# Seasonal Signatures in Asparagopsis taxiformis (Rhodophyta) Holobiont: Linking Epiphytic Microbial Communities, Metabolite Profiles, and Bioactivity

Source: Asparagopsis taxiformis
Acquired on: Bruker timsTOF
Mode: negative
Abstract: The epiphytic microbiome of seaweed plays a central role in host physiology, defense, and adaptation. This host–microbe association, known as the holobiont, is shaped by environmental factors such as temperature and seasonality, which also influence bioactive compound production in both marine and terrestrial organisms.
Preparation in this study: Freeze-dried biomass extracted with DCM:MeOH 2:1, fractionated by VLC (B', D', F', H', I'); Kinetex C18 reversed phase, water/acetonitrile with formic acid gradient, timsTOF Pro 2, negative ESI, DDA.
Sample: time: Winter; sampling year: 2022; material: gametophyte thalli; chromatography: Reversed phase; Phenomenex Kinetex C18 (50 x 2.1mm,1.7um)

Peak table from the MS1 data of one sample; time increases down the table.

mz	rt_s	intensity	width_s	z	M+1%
654.649	411	2.3e4	10	1	11
652.650	411	1.5e4	10	1	13
688.496	411	1.3e4	7	-	-
690.495	411	1.1e4	7	-	-
562.712	411	8.3e3	9	-	-
564.711	411	6.9e3	9	-	-
362.888	411	6.6e3	9	-	-
376.732	411	6.3e3	7	-	-
378.729	411	6.1e3	7	-	-
444.812	413	1.2e4	10	-	-
446.810	413	1.1e4	10	-	-
466.647	413	8.8e3	14	-	-
332.728	413	7.7e3	14	-	-
311.169	414	9.5e3	10	1	18
498.805	414	8.3e3	8	-	-
496.807	414	7.6e3	8	-	-
334.726	414	7.4e3	15	-	-
724.450	415	1.0e4	8	-	-
726.448	415	9.5e3	7	-	-
433.260	415	8.2e3	8	1	31
562.600	415	6.6e3	7	-	-
564.598	415	6.5e3	8	-	-
601.787	416	2.2e4	6	1	15
744.805	416	1.8e4	6	1	25
599.789	416	1.4e4	6	-	-
742.807	416	1.4e4	6	1	23
540.580	419	3.4e4	7	-	-
538.582	419	3.4e4	7	-	-
542.578	419	1.7e4	7	-	-
536.584	419	1.6e4	7	-	-
300.837	419	1.4e4	7	-	-
298.839	419	6.9e3	7	-	-
302.834	419	6.6e3	7	-	-
542.731	420	1.6e4	8	1	16
540.733	420	1.2e4	9	-	-
199.171	423	4.8e4	6	1	14
325.185	428	1.1e4	9	1	31
618.491	431	4.7e4	6	1	7
616.493	431	3.7e4	6	1	8
378.747	431	2.5e4	6	-	-
380.745	431	2.4e4	6	-	-
614.495	431	1.5e4	6	-	-
622.486	431	1.3e4	6	-	-
376.749	431	9.3e3	5	-	-
382.743	431	8.3e3	6	-	-
714.463	433	6.7e3	6	-	-
712.464	434	1.0e4	6	-	-
710.467	434	6.5e3	6	-	-
343.192	436	1.9e4	6	1	24
584.979	436	1.4e4	6	1	22
290.816	436	1.1e4	9	-	-
292.814	436	9.4e3	9	-	-
582.982	436	6.2e3	7	-	-
604.647	441	2.9e4	7	1	13
216.833	441	2.3e4	133	-	-
602.649	441	1.4e4	12	1	13
608.643	441	1.3e4	12	1	16
214.835	441	1.2e4	133	-	-
686.571	441	6.6e3	15	-	-
218.831	443	1.1e4	141	-	-
339.200	443	8.6e3	10	1	26
598.995	445	2.9e5	6	1	23
596.998	445	1.4e5	6	1	22
602.990	445	1.1e5	6	1	20
225.186	446	6.9e3	7	-	-
213.186	452	1.6e4	6	-	-
675.011	454	3.0e4	6	1	23
673.014	454	1.4e4	6	1	25
679.006	454	9.8e3	6	-	-
473.283	457	2.0e4	6	1	32
297.244	459	1.0e4	10	1	25
460.672	461	1.2e4	8	-	-
458.673	461	8.6e3	9	-	-
462.669	462	8.5e3	8	-	-
251.202	463	1.8e4	7	1	18
281.249	464	7.6e3	7	1	24
299.202	466	1.1e5	6	1	23
659.017	468	8.3e4	6	1	25
657.019	468	4.3e4	6	1	24
663.011	468	3.0e4	6	1	25
289.010	468	2.7e4	6	1	12
447.138	471	8.1e3	10	-	-
233.155	472	3.4e4	6	1	18
433.260	472	7.1e3	7	-	-
239.202	474	1.1e4	7	-	-
590.668	475	3.8e4	8	1	13
588.669	475	2.1e4	8	-	-
594.664	475	1.8e4	8	1	12
672.592	475	6.0e3	7	-	-
626.007	475	5.9e3	5	-	-
255.233	478	4.7e4	11	1	20
672.996	478	1.1e4	8	1	31
301.218	479	2.7e4	8	1	23
512.757	479	1.3e4	6	-	-
514.755	479	9.3e3	6	-	-
510.759	479	8.6e3	6	-	-
594.564	479	7.5e3	6	-	-
592.566	479	6.9e3	6	-	-
227.202	481	2.0e6	7	1	14
638.514	481	1.2e5	7	1	10
